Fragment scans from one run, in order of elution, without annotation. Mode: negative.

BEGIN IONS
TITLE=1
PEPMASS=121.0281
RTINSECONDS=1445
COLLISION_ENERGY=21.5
121.0282 999
102.9086 40
97.2672 46
72.7770 37
71.4624 35
70.7567 174
70.7524 96
66.2428 44
END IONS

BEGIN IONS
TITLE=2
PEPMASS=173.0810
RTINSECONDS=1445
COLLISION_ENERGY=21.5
173.0809 999
129.8778 329
118.1008 104
116.9273 270
115.9193 130
111.0801 628
100.9321 114
99.9244 280
END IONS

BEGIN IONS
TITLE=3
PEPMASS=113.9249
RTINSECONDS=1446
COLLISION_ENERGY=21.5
113.9249 607
97.9298 61
69.9976 813
68.9942 999
59.0486 45
END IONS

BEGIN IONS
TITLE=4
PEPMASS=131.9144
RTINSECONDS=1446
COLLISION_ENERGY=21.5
115.9193 999
100.9322 47
99.9242 128
70.5710 125
END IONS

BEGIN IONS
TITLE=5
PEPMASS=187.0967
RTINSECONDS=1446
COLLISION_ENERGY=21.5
187.0969 999
169.0517 54
159.8927 482
158.8920 327
150.1871 62
143.8977 351
142.8969 214
125.0959 394
113.9248 107
99.9239 55
END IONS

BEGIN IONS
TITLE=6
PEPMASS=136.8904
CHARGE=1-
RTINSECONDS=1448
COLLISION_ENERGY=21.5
136.8905 999
123.1324 40
98.8610 34
93.0443 83
93.0331 161
END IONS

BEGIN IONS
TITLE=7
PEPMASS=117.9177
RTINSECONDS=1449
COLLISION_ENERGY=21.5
117.9177 331
101.9228 33
100.9245 168
99.9243 999
END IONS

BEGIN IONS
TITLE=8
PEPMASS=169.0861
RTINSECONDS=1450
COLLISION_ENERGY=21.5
169.0859 324
159.8186 121
125.0957 999
69.9435 799
69.9393 307
END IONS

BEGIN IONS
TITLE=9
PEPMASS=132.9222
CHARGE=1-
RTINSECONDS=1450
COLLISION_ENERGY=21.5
132.9221 223
116.9197 48
115.9193 999
100.9322 63
END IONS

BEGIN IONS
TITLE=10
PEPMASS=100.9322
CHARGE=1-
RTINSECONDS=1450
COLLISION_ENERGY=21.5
100.9321 999
87.0585 9
END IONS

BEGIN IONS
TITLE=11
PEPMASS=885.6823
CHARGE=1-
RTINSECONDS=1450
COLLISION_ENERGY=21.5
679.7947 999
186.8123 857
153.1269 914
114.1214 743
106.1266 780
72.0743 640
END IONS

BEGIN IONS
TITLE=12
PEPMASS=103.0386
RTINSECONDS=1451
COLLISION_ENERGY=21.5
103.0386 254
100.9244 260
59.0486 220
57.0331 999
END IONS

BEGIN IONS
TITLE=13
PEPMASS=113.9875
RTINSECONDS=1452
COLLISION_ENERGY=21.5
113.9877 175
97.9296 70
69.9976 869
68.9942 999
59.0486 55
57.0330 42
END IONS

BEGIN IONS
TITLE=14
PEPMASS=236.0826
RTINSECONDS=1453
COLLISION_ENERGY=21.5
236.0829 314
204.9406 206
203.9408 227
178.0402 999
176.0245 795
174.0092 276
135.9923 200
106.1174 169
103.9190 491
91.9300 264
71.9820 176
50.0369 157
END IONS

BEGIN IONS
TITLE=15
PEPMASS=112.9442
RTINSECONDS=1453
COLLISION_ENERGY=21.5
68.9942 999
END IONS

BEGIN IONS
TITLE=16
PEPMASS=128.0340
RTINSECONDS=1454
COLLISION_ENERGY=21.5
128.0339 999
98.7568 91
78.5683 99
70.5781 707
52.1058 108
END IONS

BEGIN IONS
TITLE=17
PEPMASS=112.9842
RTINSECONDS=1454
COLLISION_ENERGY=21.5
112.9842 95
68.9942 999
END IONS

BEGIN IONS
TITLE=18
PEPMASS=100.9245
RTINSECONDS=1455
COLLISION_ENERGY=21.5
100.9245 999
93.9577 22
82.9955 23
END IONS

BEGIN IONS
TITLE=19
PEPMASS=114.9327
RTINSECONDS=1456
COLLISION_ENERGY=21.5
114.9327 999
99.9243 493
97.9297 75
68.9942 598
END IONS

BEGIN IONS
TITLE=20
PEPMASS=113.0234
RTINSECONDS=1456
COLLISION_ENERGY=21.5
68.9942 999
END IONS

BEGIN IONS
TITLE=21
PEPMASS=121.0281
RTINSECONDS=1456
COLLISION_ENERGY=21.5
121.0281 999
95.1572 42
92.2427 43
88.5029 38
70.9740 160
END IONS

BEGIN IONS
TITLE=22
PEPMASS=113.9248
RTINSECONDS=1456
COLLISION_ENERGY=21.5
113.9248 458
97.9300 45
69.9976 934
68.9942 999
59.0485 41
END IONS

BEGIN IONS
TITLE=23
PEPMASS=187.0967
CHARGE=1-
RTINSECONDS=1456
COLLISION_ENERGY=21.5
187.0967 999
159.8927 188
158.8919 135
143.8978 131
142.8968 77
125.0958 419
115.9184 28
105.0763 25
99.9239 24
73.9966 27
END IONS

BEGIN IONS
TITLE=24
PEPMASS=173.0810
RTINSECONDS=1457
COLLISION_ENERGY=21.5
173.0810 999
129.8779 175
129.0907 60
116.9272 112
111.0801 548
99.9242 107
63.9019 54
59.0123 72
END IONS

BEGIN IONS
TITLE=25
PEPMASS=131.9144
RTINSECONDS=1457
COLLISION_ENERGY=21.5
115.9193 999
100.9320 58
99.9244 127
88.4021 35
70.3130 182
70.3089 40
END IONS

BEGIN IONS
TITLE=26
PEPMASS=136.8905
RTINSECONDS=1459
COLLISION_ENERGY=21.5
136.8905 999
93.0444 155
93.0331 277
70.0993 499
58.9801 53
END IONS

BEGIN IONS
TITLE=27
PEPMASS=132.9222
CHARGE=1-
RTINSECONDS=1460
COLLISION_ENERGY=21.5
132.9221 203
116.9194 38
115.9193 999
100.9320 44
END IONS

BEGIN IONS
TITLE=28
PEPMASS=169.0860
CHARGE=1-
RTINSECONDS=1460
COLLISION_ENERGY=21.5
169.0857 326
153.7110 82
125.0958 999
116.7797 72
104.4046 99
89.5801 80
79.1431 78
71.1248 146
71.1212 367
END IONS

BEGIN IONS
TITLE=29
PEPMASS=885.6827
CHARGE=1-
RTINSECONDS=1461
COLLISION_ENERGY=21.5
653.3320 979
593.0936 999
146.9165 776
81.0012 910
END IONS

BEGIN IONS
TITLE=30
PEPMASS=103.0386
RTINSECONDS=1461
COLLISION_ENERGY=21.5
103.0386 348
85.9906 104
69.0814 115
59.0486 232
57.0331 999
END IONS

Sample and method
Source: Solanum lycopersicum
Instrument: Thermo Q Exactive Plus Orbitrap
Strain: Moneymaker
Method: C30 reversed phase, negative mode
Extract: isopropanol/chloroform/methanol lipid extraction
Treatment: control (no waterlogging)
Material: roots
Title: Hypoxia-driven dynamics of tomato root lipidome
